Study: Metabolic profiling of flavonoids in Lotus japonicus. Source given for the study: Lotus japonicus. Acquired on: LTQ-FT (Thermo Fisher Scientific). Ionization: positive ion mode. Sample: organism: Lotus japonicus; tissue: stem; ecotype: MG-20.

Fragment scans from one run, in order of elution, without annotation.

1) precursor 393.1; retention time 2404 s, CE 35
(349.1,1.00) / (350.1,0.17) / (307.2,0.05)

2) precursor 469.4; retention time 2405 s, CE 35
(451.1,1.00) / (235.3,0.97) / (315.1,0.71) / (423.2,0.62) / (433.0,0.46) / (452.3,0.45) / (453.3,0.41) / (191.2,0.35) / (439.2,0.33) / (450.2,0.31) / (424.3,0.29) / (409.2,0.28) / (352.8,0.27) / (425.2,0.22) / (427.0,0.18) / (274.8,0.17) / (279.1,0.17) / (392.9,0.17)

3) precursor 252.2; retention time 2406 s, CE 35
(207.0,1.00) / (208.1,0.08) / (175.1,0.06)

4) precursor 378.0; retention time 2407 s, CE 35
(309.9,1.00) / (309.1,0.19) / (360.2,0.15) / (310.9,0.13) / (308.2,0.07) / (175.2,0.04) / (361.3,0.03)

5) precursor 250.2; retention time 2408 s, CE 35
(173.0,1.00) / (115.0,0.31) / (117.1,0.11) / (174.0,0.10) / (230.9,0.06) / (175.1,0.06) / (101.0,0.05)

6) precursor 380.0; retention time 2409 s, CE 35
(311.9,1.00) / (311.0,0.43) / (313.0,0.14) / (310.0,0.14) / (361.2,0.09) / (360.1,0.08) / (175.2,0.03)

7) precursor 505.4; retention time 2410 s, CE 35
(487.1,1.00) / (488.1,0.44) / (459.2,0.28) / (461.3,0.23) / (486.1,0.23) / (271.3,0.14) / (460.2,0.12) / (495.1,0.12) / (458.2,0.12) / (195.2,0.10) / (462.9,0.10) / (490.4,0.10) / (355.1,0.09) / (389.0,0.09) / (475.1,0.09) / (462.2,0.08) / (469.1,0.08) / (177.3,0.07)

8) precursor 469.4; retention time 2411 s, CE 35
(235.1,1.00) / (451.2,0.66) / (450.2,0.49) / (452.2,0.35) / (425.0,0.29) / (459.5,0.27) / (423.1,0.24) / (445.9,0.22) / (445.0,0.21) / (221.2,0.19) / (297.1,0.19) / (409.2,0.18) / (427.0,0.18) / (452.8,0.18) / (460.5,0.18) / (448.0,0.17) / (433.0,0.16) / (315.1,0.16)

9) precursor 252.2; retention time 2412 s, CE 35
(207.1,1.00) / (208.2,0.09) / (175.1,0.05)

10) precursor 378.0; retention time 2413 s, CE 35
(309.9,1.00) / (309.0,0.15) / (310.9,0.12) / (360.1,0.09) / (308.0,0.04)

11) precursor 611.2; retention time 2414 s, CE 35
(397.2,1.00) / (448.2,1.00) / (398.2,0.30) / (449.2,0.26) / (577.2,0.22) / (436.1,0.15) / (368.2,0.14) / (399.2,0.13) / (195.1,0.12) / (578.2,0.10) / (365.2,0.09) / (435.0,0.08) / (236.2,0.07) / (366.3,0.06) / (591.1,0.06) / (592.2,0.05) / (437.1,0.05) / (593.2,0.04)

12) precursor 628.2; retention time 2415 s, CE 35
(273.1,1.00) / (434.8,0.76) / (399.0,0.61) / (610.8,0.45) / (417.0,0.34) / (556.9,0.27) / (381.1,0.19) / (339.2,0.15) / (497.0,0.15) / (539.1,0.14) / (455.0,0.12) / (575.0,0.12) / (297.2,0.11) / (593.0,0.10) / (478.9,0.08) / (315.1,0.07) / (592.1,0.05) / (521.0,0.05)

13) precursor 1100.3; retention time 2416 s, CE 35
(665.3,1.00) / (1083.6,0.28) / (647.2,0.28) / (1043.5,0.19) / (485.2,0.16) / (668.0,0.13) / (506.0,0.11) / (486.2,0.08) / (970.5,0.08) / (488.0,0.07) / (892.6,0.07) / (504.3,0.07) / (607.4,0.06) / (891.5,0.06) / (339.3,0.06) / (632.3,0.05) / (1082.9,0.05) / (712.4,0.04)

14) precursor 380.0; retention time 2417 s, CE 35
(311.9,1.00) / (311.0,0.44) / (309.9,0.19) / (312.9,0.14) / (360.2,0.04) / (361.2,0.03)

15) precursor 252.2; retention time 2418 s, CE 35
(207.1,1.00) / (208.0,0.10) / (175.1,0.04)

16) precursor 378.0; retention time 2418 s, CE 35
(310.0,1.00) / (309.2,0.22) / (310.9,0.13) / (308.0,0.05)

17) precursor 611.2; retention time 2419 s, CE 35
(397.2,1.00) / (448.2,0.92) / (398.2,0.37) / (449.2,0.22) / (577.3,0.21) / (399.1,0.17) / (436.1,0.15) / (578.2,0.12) / (195.1,0.10) / (368.2,0.10) / (365.3,0.09) / (435.0,0.09) / (557.1,0.08) / (592.3,0.07) / (417.0,0.07) / (236.2,0.06) / (381.1,0.05) / (366.3,0.05)

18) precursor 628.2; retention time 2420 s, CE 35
(273.1,1.00) / (434.9,0.73) / (399.1,0.61) / (610.8,0.46) / (417.0,0.30) / (556.9,0.25) / (381.0,0.22) / (339.1,0.18) / (497.0,0.15) / (539.0,0.13) / (297.2,0.11) / (592.9,0.11) / (455.1,0.10) / (575.0,0.09) / (315.2,0.08) / (274.3,0.07) / (520.9,0.07) / (434.3,0.07)

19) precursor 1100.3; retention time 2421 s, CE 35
(665.3,1.00) / (647.4,0.42) / (667.9,0.33) / (1083.7,0.26) / (485.2,0.25) / (506.0,0.22) / (1043.4,0.21) / (607.3,0.16) / (470.1,0.14) / (488.0,0.12) / (664.6,0.11) / (452.1,0.09) / (339.1,0.07) / (970.4,0.07) / (632.3,0.06) / (891.3,0.06) / (594.9,0.06) / (486.2,0.06)

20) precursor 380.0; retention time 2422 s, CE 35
(312.0,1.00) / (311.0,0.38) / (310.0,0.17) / (313.1,0.10)

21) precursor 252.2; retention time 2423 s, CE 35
(207.1,1.00) / (208.1,0.08) / (175.1,0.05)

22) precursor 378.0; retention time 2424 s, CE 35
(310.0,1.00) / (309.2,0.24) / (310.9,0.15) / (308.0,0.06)

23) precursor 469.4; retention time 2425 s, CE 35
(438.1,1.00) / (235.2,0.48) / (309.2,0.45) / (451.1,0.39) / (452.3,0.38) / (425.2,0.25) / (444.2,0.20) / (424.2,0.18) / (297.2,0.18) / (433.0,0.15) / (453.3,0.13) / (450.2,0.12) / (407.1,0.11) / (427.2,0.11) / (383.3,0.10) / (405.1,0.10) / (382.3,0.10) / (454.5,0.09)

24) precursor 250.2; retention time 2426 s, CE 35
(173.0,1.00) / (115.1,0.33) / (117.0,0.12) / (173.9,0.11) / (174.9,0.08) / (230.8,0.05) / (101.1,0.05)

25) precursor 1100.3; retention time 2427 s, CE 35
(665.2,1.00) / (1083.5,0.24) / (647.3,0.23) / (485.4,0.15) / (1043.4,0.15) / (891.5,0.07) / (486.3,0.07) / (607.3,0.06) / (1055.5,0.06) / (892.4,0.05) / (339.2,0.05) / (536.2,0.04) / (970.4,0.04) / (1054.6,0.04) / (514.3,0.03)

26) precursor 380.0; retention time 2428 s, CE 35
(311.9,1.00) / (310.9,0.47) / (309.9,0.18) / (313.0,0.13)

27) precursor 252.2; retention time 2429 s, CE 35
(207.1,1.00) / (208.1,0.10) / (175.1,0.06)

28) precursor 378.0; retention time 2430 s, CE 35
(310.0,1.00) / (309.3,0.23) / (311.1,0.13) / (308.0,0.05)

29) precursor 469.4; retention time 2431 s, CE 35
(438.1,1.00) / (235.2,0.71) / (451.0,0.57) / (452.2,0.46) / (460.0,0.28) / (409.0,0.26) / (425.1,0.24) / (379.3,0.23) / (459.1,0.22) / (309.1,0.21) / (444.3,0.20) / (453.3,0.19) / (291.3,0.18) / (423.1,0.17) / (424.3,0.17) / (426.4,0.15) / (445.5,0.15) / (450.0,0.15)

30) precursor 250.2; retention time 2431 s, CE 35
(173.0,1.00) / (115.0,0.33) / (117.1,0.10) / (174.0,0.09) / (175.0,0.07) / (231.0,0.05) / (101.1,0.04)

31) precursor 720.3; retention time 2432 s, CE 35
(472.2,1.00) / (454.2,0.41) / (702.1,0.27) / (473.2,0.21) / (455.1,0.18) / (666.2,0.16) / (436.1,0.13) / (703.2,0.11) / (667.3,0.07) / (408.2,0.07) / (437.2,0.06) / (684.2,0.05) / (365.2,0.05) / (648.2,0.04)

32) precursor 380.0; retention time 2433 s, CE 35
(312.0,1.00) / (311.0,0.42) / (309.9,0.14) / (313.0,0.12)

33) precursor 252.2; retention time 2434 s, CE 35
(207.1,1.00) / (208.2,0.11) / (175.1,0.03)

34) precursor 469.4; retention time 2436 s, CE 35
(460.3,1.00) / (235.3,0.84) / (451.4,0.68) / (444.7,0.60) / (291.2,0.46) / (450.3,0.35) / (425.1,0.31) / (453.2,0.29) / (409.1,0.26) / (438.1,0.25) / (381.2,0.25) / (440.1,0.25) / (423.2,0.23) / (452.1,0.23) / (443.9,0.19) / (446.3,0.19) / (380.3,0.18) / (271.1,0.18)

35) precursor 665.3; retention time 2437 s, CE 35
(647.1,1.00) / (615.1,0.11) / (633.1,0.09) / (646.5,0.07) / (648.1,0.04)

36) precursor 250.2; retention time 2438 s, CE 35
(173.0,1.00) / (115.1,0.28) / (117.0,0.10) / (174.0,0.08) / (175.0,0.07) / (100.9,0.06) / (230.9,0.05) / (114.5,0.04)

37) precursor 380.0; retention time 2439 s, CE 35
(311.9,1.00) / (311.0,0.39) / (310.0,0.24) / (312.9,0.13)

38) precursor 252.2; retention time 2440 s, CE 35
(207.1,1.00) / (208.1,0.13) / (175.2,0.04)

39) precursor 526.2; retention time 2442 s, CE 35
(494.1,1.00) / (495.2,0.26)

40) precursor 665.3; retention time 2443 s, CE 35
(647.1,1.00) / (615.1,0.09) / (648.1,0.03)

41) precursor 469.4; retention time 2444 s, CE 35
(451.1,1.00) / (459.3,0.74) / (452.8,0.62) / (438.1,0.59) / (453.8,0.35) / (452.0,0.34) / (427.3,0.34) / (423.1,0.31) / (460.2,0.31) / (440.1,0.29) / (450.1,0.28) / (424.3,0.28) / (235.3,0.26) / (425.3,0.25) / (443.4,0.25) / (441.3,0.24) / (439.0,0.24) / (433.1,0.23)

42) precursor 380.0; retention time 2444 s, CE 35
(311.9,1.00) / (311.0,0.47) / (309.9,0.18) / (313.0,0.12)

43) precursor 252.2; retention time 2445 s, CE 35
(207.0,1.00) / (208.0,0.08) / (175.1,0.04)

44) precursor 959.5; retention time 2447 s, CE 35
(813.1,1.00) / (632.9,0.62) / (615.3,0.58) / (457.2,0.48) / (439.3,0.26) / (621.1,0.20) / (421.5,0.16) / (650.9,0.15) / (597.3,0.14) / (796.9,0.12) / (614.7,0.09) / (779.2,0.08) / (579.2,0.06) / (632.2,0.06) / (798.1,0.05) / (783.0,0.04) / (913.2,0.03)

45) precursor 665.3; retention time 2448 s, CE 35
(647.1,1.00) / (615.1,0.10)

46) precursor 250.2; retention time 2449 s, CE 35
(173.0,1.00) / (115.0,0.32) / (117.1,0.13) / (174.0,0.12) / (175.0,0.09) / (101.2,0.05) / (231.0,0.05)

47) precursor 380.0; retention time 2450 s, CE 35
(312.0,1.00) / (311.0,0.44) / (310.0,0.22) / (313.0,0.13)

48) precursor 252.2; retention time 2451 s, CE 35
(207.0,1.00) / (208.1,0.08) / (175.0,0.06) / (211.0,0.03)

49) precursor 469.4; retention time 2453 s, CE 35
(438.1,1.00) / (451.1,0.16) / (235.3,0.14) / (453.2,0.12) / (452.2,0.10) / (425.0,0.05) / (449.4,0.05) / (458.7,0.05) / (450.4,0.05) / (444.0,0.04) / (424.2,0.04) / (423.1,0.04) / (459.8,0.04) / (387.8,0.03) / (335.1,0.03) / (297.2,0.03)

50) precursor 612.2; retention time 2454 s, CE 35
(398.3,1.00) / (449.2,0.98) / (305.1,0.71) / (593.8,0.50) / (397.3,0.46) / (448.2,0.41) / (578.2,0.37) / (450.2,0.19) / (399.3,0.19) / (195.1,0.13) / (369.3,0.12) / (437.1,0.11) / (366.4,0.11) / (418.0,0.10) / (368.1,0.08) / (436.1,0.08) / (579.3,0.08) / (435.4,0.07)

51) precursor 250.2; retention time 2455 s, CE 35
(173.0,1.00) / (114.9,0.30) / (117.0,0.11) / (174.1,0.10) / (101.0,0.06) / (175.0,0.06) / (230.9,0.05)

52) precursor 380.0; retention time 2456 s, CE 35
(312.0,1.00) / (311.1,0.53) / (310.0,0.23) / (313.0,0.12)

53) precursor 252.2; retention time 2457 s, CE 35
(207.0,1.00) / (208.1,0.10) / (175.1,0.04)

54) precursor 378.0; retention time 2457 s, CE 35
(310.0,1.00) / (309.2,0.23) / (311.0,0.11) / (308.0,0.06)

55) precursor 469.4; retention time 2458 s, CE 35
(438.1,1.00) / (235.2,0.71) / (451.1,0.43) / (452.2,0.23) / (459.4,0.22) / (425.0,0.18) / (450.1,0.18) / (381.0,0.17) / (423.0,0.16) / (296.9,0.15) / (453.2,0.13) / (382.4,0.12) / (424.1,0.12) / (433.1,0.11) / (458.6,0.11) / (427.0,0.11) / (460.7,0.10) / (439.2,0.10)

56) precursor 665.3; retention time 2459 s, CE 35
(647.1,1.00) / (615.1,0.11) / (648.1,0.07) / (633.1,0.03)

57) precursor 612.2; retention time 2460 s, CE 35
(398.2,1.00) / (449.2,0.85) / (305.1,0.73) / (593.7,0.54) / (397.2,0.50) / (448.2,0.44) / (578.2,0.39) / (450.2,0.27) / (436.0,0.18) / (399.3,0.17) / (366.2,0.14) / (437.2,0.13) / (195.2,0.12) / (579.3,0.10) / (592.2,0.10) / (418.0,0.10) / (369.3,0.08) / (575.9,0.08)

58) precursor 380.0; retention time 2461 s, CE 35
(312.0,1.00) / (311.0,0.45) / (310.0,0.18) / (313.0,0.13)

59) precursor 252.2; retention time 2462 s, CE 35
(207.0,1.00) / (208.2,0.08) / (175.0,0.04)

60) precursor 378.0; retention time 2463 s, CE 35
(309.9,1.00) / (309.1,0.23) / (310.9,0.13) / (308.0,0.04)
